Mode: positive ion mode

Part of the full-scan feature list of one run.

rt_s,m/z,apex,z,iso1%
1043,617.581,3.1e1,-,-
1043,673.643,2.1e1,-,-
1043,695.662,1.6e1,-,-
1043,743.724,1.4e1,-,-
1044,690.680,4.5e1,-,-
1044,549.517,3.0e1,-,-
1044,639.665,2.5e1,-,-
1044,671.618,2.1e1,-,-
1044,766.750,1.5e1,-,-
1044,226.954,3.4e1,-,-
1044,673.632,2.7e1,-,-
1044,657.608,2.4e1,-,-
1044,107.969,1.1e1,-,-
1044,599.658,9.1e0,-,-
1045,494.465,3.0e1,-,-
1045,680.691,3.9e1,-,-
1045,631.583,3.7e1,-,-
1045,635.625,3.7e1,-,-
1045,678.703,3.0e1,-,-
1045,496.480,2.7e1,-,-
1045,517.451,2.7e1,-,-
1045,525.524,2.0e1,-,-
1045,451.403,1.1e1,-,-
1045,197.980,9.1e0,-,-
1046,526.533,4.2e1,-,-
1046,563.529,4.1e1,-,-
1046,547.497,3.5e1,-,-
1046,551.530,3.5e1,-,-
1046,619.603,2.8e1,-,-
1046,704.721,2.7e1,-,-
1046,675.655,2.7e1,-,-
1046,544.483,2.2e1,-,-
1046,643.602,2.1e1,-,-
1046,461.379,1.3e1,-,-
1046,536.522,4.2e1,-,-
1046,534.500,3.6e1,-,-
1046,565.554,3.4e1,-,-
1046,730.724,2.0e1,-,-
1046,738.683,1.9e1,-,-
1046,470.471,1.7e1,-,-
1046,542.462,9.7e0,-,-
1046,157.089,9.1e0,-,-
1047,633.611,4.1e1,-,-
1047,584.608,2.9e1,-,-
1047,103.956,2.3e1,-,-
1047,541.555,1.7e1,-,-
1047,171.148,1.1e1,-,-
1047,111.022,1.0e1,-,-
1047,531.466,3.0e1,-,-
1047,753.721,1.1e1,-,-
1048,273.171,4.2e1,-,-
1048,672.644,4.0e1,-,-
1048,692.689,3.8e1,-,-
1048,649.639,3.3e1,-,-
1048,701.672,2.0e1,-,-
1048,147.934,1.1e1,-,-
1048,614.571,3.9e1,-,-
1048,182.191,3.5e1,-,-
1048,661.640,2.6e1,-,-
1048,570.484,2.4e1,-,-
1048,645.608,2.3e1,-,-
1048,518.466,2.0e1,-,-
1048,569.618,1.7e1,-,-
1049,535.502,3.3e1,-,-
1049,619.595,3.2e1,-,-
1049,537.524,2.9e1,-,-
1049,509.488,2.4e1,-,-
1049,589.537,3.7e1,-,-
1049,649.654,3.5e1,-,-
1049,585.511,2.9e1,-,-
1049,659.624,2.6e1,-,-
1049,745.740,1.2e1,-,-
1049,733.708,1.1e1,-,-
1050,688.663,4.6e1,-,-
1050,548.511,3.8e1,-,-
1050,601.544,3.8e1,-,-
1050,520.488,3.3e1,-,-
1050,217.110,2.8e1,-,-
1050,112.089,2.6e1,-,-
1050,583.481,1.9e1,-,-
1050,497.487,1.6e1,-,-
1050,587.527,3.7e1,-,-
1050,512.519,3.0e1,-,-
1050,651.670,3.0e1,-,-
1050,679.672,2.9e1,-,-
1050,545.477,2.6e1,-,-
1050,571.498,2.5e1,-,-
1050,532.491,2.4e1,-,-
1050,715.668,2.0e1,-,-
1051,599.510,2.9e1,-,-
1051,508.488,2.2e1,-,-
1051,557.481,1.9e1,-,-
1051,744.716,1.5e1,-,-
1051,642.599,3.4e1,-,-
1051,553.542,3.2e1,-,-
1051,534.506,3.0e1,-,-
1051,560.516,2.8e1,-,-
1051,738.651,1.7e1,-,-
1051,499.396,1.1e1,-,-
1052,524.524,4.5e1,-,-
1052,593.581,4.4e1,-,-
1052,516.456,1.2e1,-,-
1052,500.403,7.1e0,-,-
1052,605.569,4.0e1,-,-
1052,617.577,3.5e1,-,-
1052,574.536,3.2e1,-,-
1052,546.492,3.1e1,-,-
1052,506.473,1.8e1,-,-
1052,456.460,1.0e1,-,-
1052,747.751,9.1e0,-,-
1053,674.664,4.2e1,-,-
1053,561.510,3.5e1,-,-
1053,539.536,3.3e1,-,-
1053,112.087,2.6e1,-,-
1053,691.690,2.6e1,-,-
1053,507.467,2.5e1,-,-
1053,671.648,1.9e1,-,-
1053,625.544,1.6e1,-,-
1053,756.738,1.3e1,-,-
1053,486.502,8.1e0,-,-
1054,524.513,4.6e1,1,53
1054,621.606,4.5e1,-,-
1054,678.672,3.7e1,-,-
1054,697.648,1.6e1,-,-
1054,443.330,1.3e1,-,-
1054,250.185,1.1e1,-,-
1054,549.513,3.7e1,-,-
1054,583.608,2.7e1,-,-
1054,698.656,2.6e1,-,-
1054,511.510,1.9e1,-,-
1054,555.455,1.4e1,-,-
1054,777.699,1.1e1,-,-
1055,182.195,3.7e1,-,-
1055,666.690,3.6e1,-,-
1055,656.621,3.6e1,-,-
1055,528.554,2.2e1,-,-
1055,724.682,2.3e1,-,-
1055,665.691,2.2e1,-,-
1056,677.660,3.0e1,-,-
1056,544.484,2.2e1,-,-
1056,705.695,2.1e1,-,-
1056,232.019,9.1e0,-,-
1056,574.535,4.2e1,-,-
1056,686.658,3.2e1,-,-
1056,534.493,2.7e1,-,-
1056,597.628,2.1e1,-,-
1056,487.387,1.7e1,-,-
1056,462.866,1.1e1,-,-
1057,577.545,3.7e1,-,-
1057,509.484,2.6e1,-,-
1057,625.652,2.5e1,-,-
1057,528.453,9.1e0,-,-
1057,658.618,4.5e1,-,-
1057,600.541,3.7e1,-,-
1057,670.640,2.4e1,-,-
1057,715.684,1.9e1,-,-
1057,413.282,1.9e1,-,-
1058,554.559,4.7e1,-,-
1058,628.586,3.7e1,-,-
1058,615.559,3.2e1,-,-
1058,510.494,3.0e1,-,-
1058,561.519,3.0e1,-,-
1058,531.463,2.6e1,-,-
1058,710.665,2.5e1,-,-
1058,519.474,2.2e1,-,-
1058,492.452,2.1e1,-,-
1058,655.584,1.8e1,-,-
1058,566.897,3.4e1,-,-
1058,559.495,2.5e1,-,-
1058,671.621,1.8e1,-,-
1058,529.452,1.6e1,-,-
1058,783.730,1.1e1,-,-
1059,644.600,4.6e1,-,-
1059,548.513,4.1e1,-,-
1059,704.693,3.4e1,-,-
1059,712.676,2.6e1,-,-
1059,570.594,2.5e1,-,-
1059,506.467,2.5e1,-,-
1059,537.921,1.5e1,-,-
1059,157.081,9.1e0,-,-
1059,362.934,4.6e1,-,-
1059,704.705,3.8e1,-,-
1059,560.509,3.8e1,-,-
1059,573.502,3.5e1,-,-
1059,631.595,3.2e1,-,-
1059,537.510,3.1e1,-,-
1059,623.640,3.1e1,-,-
1059,546.505,3.0e1,-,-
1059,326.881,2.9e1,-,-
1059,484.495,1.7e1,-,-
1060,621.618,4.6e1,-,-
1060,547.494,3.6e1,-,-
1060,570.490,2.6e1,-,-
1060,129.993,2.5e1,-,-
1060,583.612,2.2e1,-,-
1060,587.525,4.4e1,-,-
1060,559.506,3.2e1,-,-
1060,533.482,3.1e1,-,-
1060,679.695,2.6e1,-,-
1060,517.457,2.6e1,-,-
1060,595.480,1.6e1,-,-
1061,619.585,3.7e1,-,-
1061,558.497,3.4e1,-,-
1061,633.613,3.3e1,-,-
1061,732.716,2.1e1,-,-
1061,742.712,1.9e1,-,-
1061,145.982,1.6e1,-,-
1061,649.645,4.5e1,-,-
1061,565.550,3.9e1,-,-
1061,534.504,3.8e1,-,-
1061,677.673,3.4e1,-,-
1061,215.129,2.0e1,-,-
1061,529.433,1.7e1,-,-
1062,549.510,4.6e1,-,-
1062,690.675,4.1e1,-,-
1062,628.574,4.1e1,-,-
1062,689.674,3.1e1,-,-
1062,726.686,2.6e1,-,-
1062,495.455,2.1e1,-,-
1062,518.477,2.1e1,-,-
1062,729.691,1.5e1,-,-
1062,753.713,1.1e1,-,-
1062,470.481,1.0e1,-,-
1062,638.652,4.2e1,-,-
1062,643.587,3.1e1,-,-
1062,510.502,2.8e1,-,-
1062,731.737,2.2e1,-,-
1062,516.455,1.7e1,-,-
1062,483.461,1.5e1,-,-
1062,419.335,1.1e1,-,-
1063,692.704,4.7e1,-,-
1063,560.516,3.7e1,-,-
1063,535.489,3.4e1,-,-
1063,684.642,2.9e1,-,-
1063,675.643,2.6e1,-,-
1063,644.599,4.4e1,-,-
1063,575.529,4.3e1,-,-
1063,273.174,3.0e1,-,-
1063,217.109,2.4e1,-,-
1064,595.598,4.5e1,-,-
1064,690.688,4.4e1,-,-
1064,672.637,3.9e1,-,-
1064,659.618,2.8e1,-,-
1064,571.488,2.7e1,-,-
1064,744.734,2.1e1,-,-
1064,743.726,1.5e1,-,-
1064,649.623,4.5e1,-,-
1064,546.497,3.1e1,-,-
1064,498.503,2.2e1,-,-
1064,477.418,1.7e1,-,-
1065,548.522,4.4e1,-,-
1065,598.616,3.4e1,-,-
1065,586.526,3.3e1,-,-
1065,509.491,2.5e1,-,-
1065,494.455,2.2e1,-,-
1065,479.436,1.9e1,-,-
1065,147.987,1.5e1,-,-
1066,565.540,4.6e1,-,-
1066,539.537,4.0e1,-,-
1066,654.607,3.5e1,-,-
1066,652.676,3.5e1,-,-
1066,523.499,3.4e1,-,-
1066,508.485,3.4e1,-,-
1066,687.640,2.8e1,-,-
1066,215.124,1.9e1,-,-
1066,616.583,4.6e1,-,-
1066,522.502,4.1e1,-,-
1066,603.558,4.0e1,-,-
1066,658.630,3.9e1,-,-
1066,642.596,3.6e1,-,-
1067,675.656,2.5e1,-,-
1067,518.468,2.7e1,-,-
1067,693.696,2.3e1,-,-
1068,631.590,4.4e1,-,-
1068,638.659,4.1e1,-,-
1068,534.495,3.6e1,-,-
1068,545.484,2.6e1,-,-
1069,104.507,4.6e1,-,-
1069,261.883,3.9e1,-,-
1069,121.962,3.0e1,-,-
1069,697.655,1.8e1,-,-
1070,158.004,3.9e1,-,-
1070,462.825,4.5e1,-,-
1070,434.730,3.1e1,-,-
1070,363.790,2.8e1,-,-
1070,124.958,2.1e1,-,-
1071,420.797,4.6e1,-,-
1071,145.931,3.1e1,-,-
1072,125.963,2.7e1,-,-
1073,353.840,3.8e1,-,-
1073,253.913,4.2e1,-,-
1073,448.718,1.8e1,-,-
1073,143.924,1.1e1,-,-
1074,293.861,3.8e1,-,-
1074,427.791,1.1e1,-,-
1074,644.614,1.0e1,-,-
1075,417.819,8.1e0,-,-
1075,160.964,1.6e1,-,-
1076,492.708,1.4e1,-,-
1076,299.909,3.3e1,-,-
1076,127.970,1.5e1,-,-
1076,187.964,1.5e1,-,-
1076,493.710,1.3e1,-,-
1077,110.521,4.1e1,-,-
1077,144.983,2.6e1,-,-
1077,304.893,4.4e1,-,-
1077,262.862,3.2e1,-,-
1077,140.960,2.7e1,-,-
1077,300.898,2.4e1,-,-
1077,136.466,2.1e1,-,-
1077,109.022,1.5e1,-,-
1078,145.934,3.5e1,-,-
1078,184.991,2.9e1,-,-
1078,148.478,1.1e1,-,-
1078,597.657,1.9e1,-,-
1078,642.651,1.2e1,-,-
1078,105.958,9.1e0,-,-
1078,340.795,8.1e0,-,-
1079,117.939,2.0e1,-,-
1079,165.990,1.4e1,-,-
1079,113.018,1.3e1,-,-
1079,277.868,1.3e1,-,-
1079,638.641,8.1e0,-,-
1079,146.976,2.4e1,-,-
1079,449.826,1.1e1,-,-
1079,100.014,8.1e0,-,-
1079,125.472,8.1e0,-,-
1080,185.986,4.6e1,-,-
1080,410.788,1.4e1,-,-
1080,481.714,1.1e1,-,-
1080,109.521,7.1e0,-,-
1080,361.797,2.1e1,-,-
1080,409.785,1.5e1,-,-
1080,150.456,7.1e0,-,-
1081,112.016,2.9e1,-,-
1081,183.992,2.5e1,-,-
1081,509.731,2.5e1,-,-
1081,274.908,1.0e1,-,-
1081,117.933,1.4e1,-,-
1081,328.894,7.1e0,-,-
1082,304.894,4.1e1,-,-
1082,171.994,3.3e1,-,-
1082,140.964,2.9e1,-,-
1082,144.987,2.3e1,-,-
1082,131.973,2.2e1,-,-
1082,525.708,1.8e1,-,-
1082,298.829,7.1e0,-,-
1082,411.786,7.1e0,-,-
1082,149.954,3.4e1,-,-
1082,494.819,2.0e1,-,-
1082,238.371,1.6e1,-,-
1083,285.897,2.0e1,-,-
1083,595.668,1.3e1,-,-
1083,410.783,1.1e1,-,-
1083,111.521,9.2e0,-,-
1083,276.894,2.6e1,-,-
1083,264.878,1.4e1,-,-
1083,230.889,1.3e1,-,-
1083,112.522,1.3e1,-,-
1083,119.537,7.1e0,-,-
1083,328.910,7.1e0,-,-
1084,330.802,1.0e1,-,-
1084,102.094,1.0e1,-,-
1084,133.928,7.1e0,-,-
1084,153.000,1.8e1,-,-
1084,235.881,1.0e1,-,-
1085,100.012,7.1e0,-,-
1085,184.990,1.9e1,-,-
1085,117.938,1.7e1,-,-
1085,581.653,1.1e1,-,-
1085,148.471,6.1e0,-,-
1086,156.005,2.3e1,-,-
1086,145.966,2.1e1,-,-
1086,218.877,1.3e1,-,-
1086,147.969,3.6e1,-,-
1086,509.724,2.9e1,-,-
1086,140.964,2.3e1,-,-
1086,288.893,1.8e1,-,-
1087,642.630,8.1e0,-,-
1087,480.719,2.8e1,-,-
1087,193.931,1.7e1,-,-
1087,148.979,8.1e0,-,-
1088,512.823,1.7e1,-,-
1088,238.377,1.4e1,-,-
1088,538.706,5.1e0,-,-
1088,263.875,4.1e1,-,-
1088,256.893,2.3e1,-,-
1088,126.971,1.7e1,-,-
1088,261.870,1.5e1,-,-
1088,125.972,9.4e0,-,-
1089,145.935,3.1e1,-,-
1089,112.520,5.1e0,-,-
1089,270.888,1.4e1,-,-
1090,316.799,1.0e1,-,-
1090,276.900,2.8e1,-,-
1090,144.990,1.7e1,-,-
1090,238.371,1.3e1,-,-
1090,293.857,1.1e1,-,-
1091,260.885,2.2e1,-,-
1091,305.902,2.1e1,-,-
